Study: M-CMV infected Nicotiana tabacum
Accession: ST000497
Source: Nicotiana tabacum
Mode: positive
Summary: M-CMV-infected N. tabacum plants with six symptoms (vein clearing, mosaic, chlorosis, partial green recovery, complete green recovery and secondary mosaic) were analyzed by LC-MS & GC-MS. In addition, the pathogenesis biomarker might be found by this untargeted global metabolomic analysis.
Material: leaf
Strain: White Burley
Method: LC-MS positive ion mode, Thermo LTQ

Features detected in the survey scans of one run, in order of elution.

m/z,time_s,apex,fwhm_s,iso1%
413.6,286,3.9e4,2,34
231.0,286,3.1e4,3,-
390.3,286,2.1e4,3,-
420.1,286,1.9e4,2,-
522.5,286,1.7e4,4,-
816.5,286,1.7e4,2,-
821.5,286,1.6e4,3,74
243.2,286,1.6e4,4,-
794.6,286,1.5e4,3,-
536.1,286,1.3e4,6,-
442.3,286,2.9e4,3,32
343.3,286,2.6e4,3,-
474.3,286,2.5e4,4,49
251.2,286,1.7e4,3,-
114.1,286,1.7e4,19,-
813.7,286,1.6e4,5,-
960.4,286,1.5e4,3,-
463.5,286,1.3e4,9,-
479.4,287,5.9e4,2,41
365.4,287,3.3e4,2,-
566.6,287,3.1e4,2,-
567.5,287,2.3e4,2,35
263.3,287,2.2e4,3,-
354.3,287,1.8e4,6,-
854.0,287,1.6e4,4,-
536.4,287,1.4e4,7,-
255.3,287,1.9e4,6,-
970.6,287,1.7e4,3,-
495.4,287,1.7e4,3,-
489.4,287,1.4e4,6,-
589.4,287,1.3e4,5,-
422.3,288,6.4e4,2,34
427.4,288,6.3e4,2,25
488.9,288,2.6e4,3,-
300.3,288,2.1e4,5,-
850.7,288,1.7e4,4,-
148.0,288,1.6e4,3,-
909.7,288,1.4e4,3,-
521.7,288,2.5e4,8,-
494.4,288,1.6e4,7,-
904.5,288,1.6e4,5,-
851.3,289,6.2e4,2,34
469.3,289,2.9e4,3,-
873.5,289,2.7e4,3,-
853.2,289,1.9e4,2,-
859.4,289,1.8e4,5,-
926.3,289,1.3e4,5,-
678.0,289,3.6e4,2,-
834.3,289,2.5e4,4,-
628.6,289,2.0e4,3,42
854.4,289,1.7e4,3,-
754.4,289,1.5e4,2,71
978.4,289,1.3e4,4,-
293.3,289,7.5e4,2,-
701.4,289,7.4e4,1,27
373.3,289,3.5e4,3,-
413.2,289,3.1e4,2,-
294.3,289,3.0e4,2,-
385.4,289,2.8e4,4,-
723.5,289,2.7e4,2,-
321.3,289,2.5e4,2,-
454.1,289,2.2e4,3,-
570.3,289,2.2e4,3,-
682.1,289,1.9e4,3,-
409.3,289,1.9e4,3,-
387.3,289,1.7e4,3,-
669.5,289,1.6e4,5,-
903.1,289,1.3e4,4,-
214.3,290,7.4e4,2,-
315.3,290,5.1e4,2,-
220.1,290,4.5e4,2,-
504.4,290,2.6e4,3,-
316.4,290,2.2e4,2,-
406.3,290,1.9e4,2,-
320.4,290,1.8e4,2,-
383.2,290,1.8e4,2,-
643.3,290,1.7e4,3,-
671.6,290,1.7e4,3,-
695.3,290,1.3e4,6,-
594.5,290,2.9e4,5,-
969.2,290,2.0e4,2,-
993.6,290,1.5e4,4,-
273.4,290,1.4e4,3,-
240.2,291,6.6e4,2,-
272.2,291,2.7e4,3,-
241.2,291,2.3e4,3,-
505.5,291,2.2e4,4,44
543.6,291,1.8e4,6,-
572.5,291,1.6e4,4,-
435.4,291,1.6e4,2,-
500.3,291,1.6e4,1,-
350.4,291,1.6e4,2,-
571.5,291,1.6e4,2,-
804.4,291,1.5e4,5,-
367.3,291,1.5e4,9,-
509.4,291,2.6e4,3,49
486.5,291,1.5e4,4,-
672.9,291,1.4e4,2,-
811.9,292,3.6e4,2,-
235.1,292,3.4e4,4,-
593.5,292,2.1e4,5,-
691.6,292,1.9e4,2,65
586.4,292,1.6e4,2,-
881.1,292,1.5e4,12,70
818.0,292,1.5e4,3,-
334.4,292,3.0e4,2,-
306.3,292,1.9e4,7,-
444.6,292,1.7e4,4,-
449.4,292,1.6e4,5,-
455.4,293,7.1e4,3,32
363.4,293,5.5e4,3,-
445.2,293,4.9e4,2,32
358.1,293,4.8e4,2,-
464.2,293,2.4e4,3,-
540.5,293,2.1e4,3,-
251.3,293,2.0e4,2,-
477.4,293,1.5e4,4,-
369.0,293,1.3e4,3,-
812.6,293,3.8e4,16,-
250.3,293,3.2e4,3,-
329.4,293,1.7e4,2,-
832.3,293,1.4e4,5,-
92.1,294,1.6e4,5,-
331.3,294,5.4e4,2,-
471.4,294,1.5e4,4,-
631.4,294,1.4e4,2,-
732.7,294,1.4e4,2,-
536.4,294,1.3e4,4,-
726.3,294,2.2e4,4,46
298.2,294,1.5e4,8,-
319.3,295,2.7e4,5,-
247.2,295,2.3e4,2,-
813.7,295,2.0e4,9,-
190.1,295,1.8e4,25,-
541.6,295,1.5e4,11,-
439.2,295,1.3e4,3,-
322.0,295,6.0e4,1,-
223.1,295,5.2e4,2,-
307.3,295,3.2e4,5,-
523.4,295,2.4e4,4,-
618.6,295,1.8e4,3,-
408.3,295,1.6e4,2,-
212.2,295,1.5e4,6,-
667.9,295,1.3e4,2,-
529.6,296,3.3e4,5,34
563.6,296,1.5e4,9,-
373.2,296,3.6e4,6,-
501.9,296,3.2e4,3,-
286.4,296,3.0e4,7,-
137.0,296,2.0e4,8,-
757.4,296,1.7e4,3,-
733.9,297,7.4e4,2,-
730.8,297,5.3e4,3,41
746.6,297,3.8e4,2,59
363.4,297,3.1e4,3,-
310.3,297,2.3e4,5,-
194.3,297,2.2e4,5,-
524.2,297,2.1e4,7,-
423.4,297,2.0e4,3,-
374.2,297,2.0e4,3,-
721.5,297,1.8e4,3,-
748.4,297,1.7e4,2,-
415.2,297,1.6e4,2,-
836.8,297,1.4e4,4,-
313.3,297,6.4e4,2,-
740.8,297,6.1e4,2,-
244.4,297,6.1e4,2,-
295.3,297,5.1e4,6,-
375.3,297,4.7e4,2,-
776.1,297,4.0e4,2,60
588.2,297,3.8e4,3,-
418.3,297,3.8e4,2,-
660.8,297,3.1e4,2,-
549.1,297,2.6e4,1,-
420.4,297,2.4e4,2,-
443.3,297,2.4e4,3,-
455.3,297,2.4e4,2,-
417.2,297,2.3e4,2,-
419.2,297,2.3e4,3,-
728.6,297,2.3e4,2,-
744.4,297,2.2e4,4,-
416.2,297,2.1e4,3,-
737.7,297,2.0e4,8,-
460.3,297,1.9e4,4,-
727.4,297,1.8e4,3,-
462.3,297,1.8e4,2,-
699.3,297,1.8e4,3,-
816.6,297,1.8e4,7,-
687.7,297,1.7e4,5,-
433.4,297,1.6e4,5,-
432.3,297,1.6e4,4,-
757.9,297,1.6e4,2,-
517.4,297,1.3e4,7,-
518.3,297,1.3e4,8,-
594.6,297,1.3e4,7,-
371.3,297,7.4e4,2,-
741.9,297,4.8e4,2,71
395.4,297,4.4e4,4,-
772.4,297,4.1e4,2,-
321.3,297,4.1e4,4,-
555.6,297,2.7e4,3,-
722.8,297,2.5e4,2,-
554.6,297,2.2e4,3,-
729.7,297,1.9e4,6,-
593.5,297,1.8e4,8,-
160.2,297,1.7e4,21,-
724.6,297,1.7e4,3,-
630.7,297,1.7e4,3,-
708.8,297,1.4e4,2,-
761.6,298,4.7e4,3,-
747.2,298,3.8e4,2,-
277.3,298,3.3e4,1,-
691.6,298,2.4e4,3,-
686.5,298,2.3e4,3,-
689.8,298,2.2e4,2,44
599.6,298,7.2e4,4,-
278.5,298,3.4e4,6,-
547.5,298,3.3e4,3,-
368.2,298,3.0e4,3,-
401.4,298,2.0e4,3,-
907.7,298,1.9e4,6,-
834.7,298,1.9e4,13,73
396.3,298,1.9e4,5,-
589.3,298,1.3e4,4,-
533.4,298,1.3e4,8,-
158.2,299,7.0e4,2,-
617.5,299,3.4e4,9,47
308.2,299,2.8e4,2,-
248.1,299,2.6e4,2,-
485.2,299,2.4e4,3,-
584.5,299,2.4e4,2,-
439.4,299,2.0e4,3,-
526.6,299,1.7e4,6,-
585.3,299,1.5e4,9,-
611.5,299,1.5e4,8,-
766.1,299,1.4e4,4,-
569.5,299,3.3e4,4,-
564.3,299,2.1e4,2,-
235.1,300,3.9e4,2,-
342.2,300,3.4e4,3,-
300.3,300,3.0e4,4,-
230.2,300,2.9e4,3,-
876.7,300,2.2e4,1,-
657.3,300,1.9e4,3,-
857.8,300,1.6e4,5,-
882.3,300,1.5e4,5,-
381.4,300,1.3e4,11,-
312.1,300,6.7e4,2,-
296.0,300,3.0e4,8,-
232.1,300,2.6e4,8,-
365.4,300,2.4e4,9,-
464.4,300,1.9e4,2,-
654.1,300,1.8e4,3,-
324.3,300,1.7e4,9,-
862.1,300,1.7e4,2,-
261.2,300,1.6e4,6,-
242.2,300,1.5e4,8,-
667.4,300,1.4e4,6,-
347.4,301,4.2e4,4,-
298.3,301,2.8e4,2,-
612.3,301,2.5e4,3,-
299.4,301,2.4e4,3,-
520.0,301,2.2e4,3,-
184.2,301,1.9e4,11,-
175.0,301,1.3e4,3,-
322.2,301,4.7e4,2,-
525.5,301,3.8e4,4,-
456.4,301,2.4e4,3,47
440.5,301,1.4e4,12,-
429.4,301,1.4e4,9,-
412.3,301,1.3e4,7,-
824.5,301,1.3e4,4,-
551.4,301,1.3e4,9,-
272.4,301,3.6e4,3,-
271.3,301,3.6e4,3,-
995.7,301,3.0e4,3,55
997.8,301,2.3e4,3,-
520.4,301,2.0e4,6,-
815.8,301,2.0e4,6,-
237.2,301,1.9e4,11,-
229.3,301,1.6e4,8,-
139.1,301,1.3e4,7,-
718.3,301,1.3e4,3,-
266.2,302,3.8e4,3,-
209.2,302,3.6e4,8,-
325.4,302,2.4e4,4,-
816.6,302,1.8e4,3,-
810.2,302,1.6e4,3,-
698.9,302,4.9e4,3,44
179.3,302,2.3e4,6,-
669.6,302,1.8e4,4,-
681.4,302,1.5e4,3,71
637.6,302,1.4e4,9,-
693.7,303,3.6e4,3,43
251.2,303,3.1e4,3,-
314.3,303,2.9e4,5,-
409.4,303,2.7e4,2,-
384.3,303,2.5e4,4,-
665.5,303,1.9e4,5,-
326.3,303,1.7e4,8,-
610.2,303,1.6e4,5,-
410.3,303,1.6e4,6,-
575.3,303,1.6e4,8,-
414.4,303,1.5e4,9,-
264.1,303,1.5e4,5,-
463.3,303,1.4e4,12,-
536.1,303,1.3e4,4,-
803.7,303,1.3e4,4,-
335.4,303,6.6e4,2,-
344.2,303,6.0e4,2,-
327.4,303,6.0e4,4,-
313.2,303,5.8e4,2,-
478.3,303,2.8e4,2,35
483.4,303,2.7e4,4,-
212.2,303,1.6e4,14,-
670.6,303,1.6e4,6,58
765.9,303,1.5e4,4,-
779.8,303,1.3e4,4,-
643.6,304,2.4e4,4,47
836.8,304,1.6e4,6,-
663.7,304,1.3e4,6,-
298.4,304,6.5e4,2,-
374.5,304,4.1e4,2,-
638.2,304,3.8e4,3,-
458.2,304,3.3e4,2,-
437.4,304,3.2e4,2,-
990.7,304,3.0e4,2,-
507.2,304,2.5e4,3,-
459.3,304,1.8e4,2,-
854.2,304,1.5e4,13,-
257.2,304,5.3e4,2,-
274.3,304,3.2e4,4,-
583.6,304,2.1e4,6,-
457.5,304,1.7e4,4,-
480.4,304,1.5e4,5,-
297.2,305,4.3e4,2,-
879.7,305,3.3e4,8,-
213.1,305,3.2e4,3,-
603.5,305,2.1e4,4,-
713.7,305,2.1e4,3,-
615.5,305,1.7e4,13,-
423.4,305,1.4e4,12,-
557.6,305,1.3e4,4,-
250.2,305,2.6e4,2,-
219.2,305,1.9e4,12,-
122.2,305,1.8e4,30,-
501.6,305,1.6e4,3,-
539.5,305,1.4e4,7,-
789.9,305,1.3e4,3,-
584.6,306,2.1e4,3,-
623.6,306,2.0e4,8,-
469.3,306,2.0e4,2,-
896.1,306,1.4e4,5,-
243.3,306,1.3e4,14,-
470.5,306,1.3e4,6,-
359.4,306,4.6e4,3,-
381.4,306,3.1e4,2,-
320.2,306,2.5e4,2,-
382.3,306,1.5e4,3,-
343.4,306,7.2e4,3,-
504.3,306,5.3e4,1,37
728.6,306,5.2e4,2,65
710.1,306,4.4e4,2,52
567.4,306,2.7e4,3,58
352.3,306,2.6e4,8,-
734.1,306,2.1e4,4,58
610.6,306,2.0e4,4,-
617.1,306,1.8e4,3,-
797.5,306,1.7e4,4,-
514.5,306,1.7e4,8,-
599.1,306,1.7e4,6,-
527.5,306,1.7e4,3,-
621.5,306,1.7e4,6,-
364.4,306,1.6e4,5,-
723.8,306,1.6e4,7,-
254.2,307,2.8e4,3,-
255.3,307,1.8e4,12,-
701.5,307,1.5e4,5,-
403.3,307,1.4e4,9,-
739.6,307,1.3e4,9,-
358.5,307,5.4e4,2,-
441.4,307,4.7e4,2,38
315.2,307,4.1e4,2,-
654.3,308,6.3e4,4,27
460.3,308,5.0e4,2,-
746.6,308,4.1e4,2,-
453.4,308,2.4e4,3,-
946.8,308,2.4e4,4,-
866.8,308,2.4e4,4,-
793.9,308,2.3e4,4,-
743.6,308,2.0e4,4,-
857.7,308,1.6e4,14,-
758.0,308,1.5e4,3,-
753.1,308,6.5e4,2,29
415.4,308,6.2e4,3,37
253.3,308,5.0e4,2,-
474.3,308,4.3e4,2,45
502.1,308,4.2e4,2,-
231.2,308,3.4e4,3,-
446.3,308,3.0e4,2,47
